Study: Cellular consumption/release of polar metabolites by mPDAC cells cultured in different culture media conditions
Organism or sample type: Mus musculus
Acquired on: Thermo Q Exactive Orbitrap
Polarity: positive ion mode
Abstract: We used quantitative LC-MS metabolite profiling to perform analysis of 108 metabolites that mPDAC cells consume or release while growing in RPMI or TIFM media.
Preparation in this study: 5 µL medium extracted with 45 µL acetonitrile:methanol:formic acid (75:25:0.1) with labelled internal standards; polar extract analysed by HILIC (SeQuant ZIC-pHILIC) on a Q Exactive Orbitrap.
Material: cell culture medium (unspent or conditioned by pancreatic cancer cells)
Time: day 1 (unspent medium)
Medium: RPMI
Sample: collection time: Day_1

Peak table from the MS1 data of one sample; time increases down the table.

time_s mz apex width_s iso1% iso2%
47 185.202 4.1e4 61 - -
51 170.166 4.1e4 46 - -
65 239.150 5.6e4 46 - -
78 171.186 6.8e4 46 - -
78 376.319 4.4e4 62 - -
88 124.087 6.3e5 30 - -
88 133.063 4.1e4 19 - -
89 144.983 6.4e5 102 - -
90 146.981 2.5e5 102 - -
95 74.097 6.0e5 18 - -
96 354.337 2.4e5 101 25 -
96 353.325 4.4e4 21 - -
106 848.699 3.0e5 4 - -
106 659.289 2.1e5 4 - -
107 792.627 4.0e5 8 - -
107 682.363 3.6e5 5 - -
107 436.309 2.7e5 5 - -
108 894.701 6.3e5 23 - -
108 72.701 4.9e5 18 - -
108 647.459 4.8e5 7 - -
108 846.683 4.6e5 26 - -
108 190.050 4.0e5 35 - -
108 660.669 2.5e5 5 - -
108 90.186 2.4e5 6 - -
109 643.634 6.4e5 15 - -
109 72.814 5.5e5 13 - -
109 82.513 5.0e5 11 - -
109 806.663 4.9e5 7 - -
109 70.925 4.3e5 9 - -
109 469.810 4.1e5 28 - -
109 206.678 2.9e5 5 - -
111 834.601 6.2e5 16 - -
111 837.619 5.9e5 12 - -
111 707.601 5.3e5 7 - -
111 610.184 4.8e5 6 - -
111 523.471 4.8e5 12 - -
111 806.694 4.6e5 7 - -
111 852.723 4.2e5 11 - -
111 206.175 4.1e5 12 - -
111 630.567 4.0e5 8 - -
111 159.491 4.0e5 21 - -
111 818.580 3.9e5 5 - -
111 90.188 3.8e5 16 - -
111 75.719 3.8e5 8 - -
111 87.298 3.7e5 16 - -
111 371.316 3.6e5 8 - -
111 109.809 3.4e5 22 - -
111 586.861 3.4e5 8 - -
111 670.310 3.3e5 7 - -
111 542.208 2.9e5 6 - -
111 226.180 2.9e5 7 - -
111 94.785 2.8e5 15 - -
111 150.225 2.4e5 8 - -
112 458.421 6.3e5 15 - -
112 430.390 5.9e5 11 - -
112 804.678 5.7e5 9 - -
112 458.323 5.5e5 15 - -
112 646.662 5.4e5 18 - -
112 674.463 4.7e5 18 - -
112 644.646 4.7e5 9 - -
112 784.722 4.4e5 24 - -
112 91.297 4.3e5 9 - -
112 90.412 4.0e5 14 - -
112 82.625 3.9e5 9 - -
112 88.631 3.8e5 13 - -
112 115.999 3.8e5 20 - -
112 541.361 3.7e5 8 - -
112 119.328 3.6e5 21 - -
112 74.229 3.3e5 13 - -
112 92.304 3.2e5 7 - -
112 98.830 3.1e5 13 - -
112 96.144 3.0e5 8 - -
113 91.407 6.0e5 17 - -
113 858.770 5.9e5 17 - -
113 893.691 5.8e5 19 - -
113 88.519 5.8e5 15 - -
113 149.024 5.7e5 17 - -
113 760.221 5.4e5 11 - -
113 379.239 5.3e5 15 - -
113 88.741 5.3e5 21 - -
113 767.653 4.9e5 20 - -
113 91.519 4.5e5 13 - -
113 923.727 4.4e5 19 - -
113 729.589 4.4e5 22 - -
113 294.447 4.4e5 26 - -
113 617.627 4.2e5 9 - -
113 86.626 4.2e5 20 - -
113 91.969 4.2e5 17 - -
113 769.702 4.0e5 9 - -
113 486.421 4.0e5 10 - -
113 146.713 3.8e5 22 - -
113 211.764 3.7e5 7 - -
113 819.676 3.7e5 12 - -
113 271.408 3.5e5 6 - -
113 221.040 3.5e5 24 - -
113 88.810 3.4e5 9 - -
113 264.965 3.2e5 9 - -
113 115.618 3.2e5 19 - -
113 441.338 3.1e5 12 - -
113 301.949 3.1e5 8 - -
113 79.115 2.6e5 13 - -
113 86.625 2.6e5 9 - -
113 130.864 2.6e5 23 - -
114 76.174 6.3e5 8 - -
114 439.421 6.0e5 20 - -
114 809.590 6.0e5 7 - -
114 758.569 5.9e5 20 - -
114 159.489 5.5e5 14 - -
114 75.608 5.1e5 6 - -
114 906.259 5.1e5 15 - -
114 388.343 4.5e5 8 - -
114 531.275 4.3e5 13 - -
114 734.568 4.2e5 6 - -
114 728.621 4.1e5 10 - -
114 256.783 4.0e5 20 - -
114 91.744 3.9e5 14 - -
114 133.073 3.7e5 20 - -
114 108.151 3.5e5 22 - -
114 197.556 3.4e5 21 - -
114 165.625 3.3e5 21 - -
114 237.908 3.3e5 22 - -
114 136.105 3.1e5 23 - -
115 727.631 6.2e5 28 - -
115 159.606 5.5e5 14 - -
115 792.754 5.4e5 27 - -
115 752.634 5.1e5 9 - -
115 656.583 5.0e5 12 - -
115 783.572 4.8e5 21 - -
115 449.186 4.4e5 12 - -
115 560.417 4.4e5 9 - -
115 753.774 4.3e5 16 - -
115 350.413 4.2e5 24 - -
115 184.731 4.0e5 24 - -
115 79.510 4.0e5 29 - -
115 689.612 3.9e5 13 - -
115 99.431 3.8e5 26 - -
115 128.709 3.7e5 21 - -
115 173.116 3.0e5 19 - -
115 104.427 2.7e5 22 - -
115 115.993 2.7e5 12 - -
115 271.362 2.7e5 17 - -
115 97.533 2.7e5 10 - -
116 676.699 5.9e5 12 - -
116 907.260 5.4e5 26 77 -
116 341.052 5.3e5 12 - -
116 333.300 5.1e5 10 - -
116 766.642 4.8e5 20 - -
116 802.662 4.5e5 24 - -
116 82.625 4.5e5 12 - -
116 175.095 4.5e5 16 - -
116 188.445 4.2e5 23 - -
116 149.337 4.1e5 23 - -
116 158.611 3.7e5 19 - -
116 79.288 3.7e5 22 - -
116 232.651 3.6e5 24 - -
116 245.196 3.6e5 24 - -
116 144.157 3.5e5 19 - -
116 294.443 3.4e5 10 - -
116 312.401 3.4e5 12 - -
116 329.140 3.4e5 22 - -
116 79.622 3.2e5 16 - -
116 88.855 3.2e5 14 - -
116 119.963 3.1e5 10 - -
116 152.945 2.9e5 12 - -
116 81.563 2.8e5 15 - -
116 121.900 2.6e5 8 - -
116 89.217 2.6e5 16 - -
117 350.419 5.6e5 14 - -
117 468.390 5.4e5 12 - -
117 424.364 5.2e5 23 - -
117 92.079 4.5e5 24 - -
117 669.548 4.5e5 22 - -
117 92.482 4.4e5 22 - -
117 162.562 4.0e5 22 - -
117 356.288 3.2e5 20 - -
117 107.608 3.1e5 22 - -
117 167.063 3.1e5 17 - -
117 192.272 3.0e5 30 - -
117 303.290 2.9e5 22 - -
117 109.253 2.9e5 13 - -
119 408.369 6.0e5 15 - -
119 897.720 5.9e5 16 - -
119 942.636 5.1e5 13 - -
119 159.607 5.0e5 12 - -
119 650.543 4.9e5 26 - -
119 373.311 4.4e5 15 - -
119 206.259 4.2e5 8 - -
119 85.216 4.1e5 22 - -
119 423.998 4.0e5 8 - -
119 206.270 4.0e5 15 - -
119 384.586 3.8e5 22 - -
119 464.869 3.3e5 10 - -
119 138.058 2.6e5 13 - -
120 427.304 5.4e5 19 - -
120 745.647 5.2e5 7 - -
120 662.498 4.7e5 19 - -
120 701.593 4.4e5 19 - -
120 387.311 4.1e5 16 - -
120 168.776 3.9e5 26 - -
120 287.220 3.3e5 19 - -
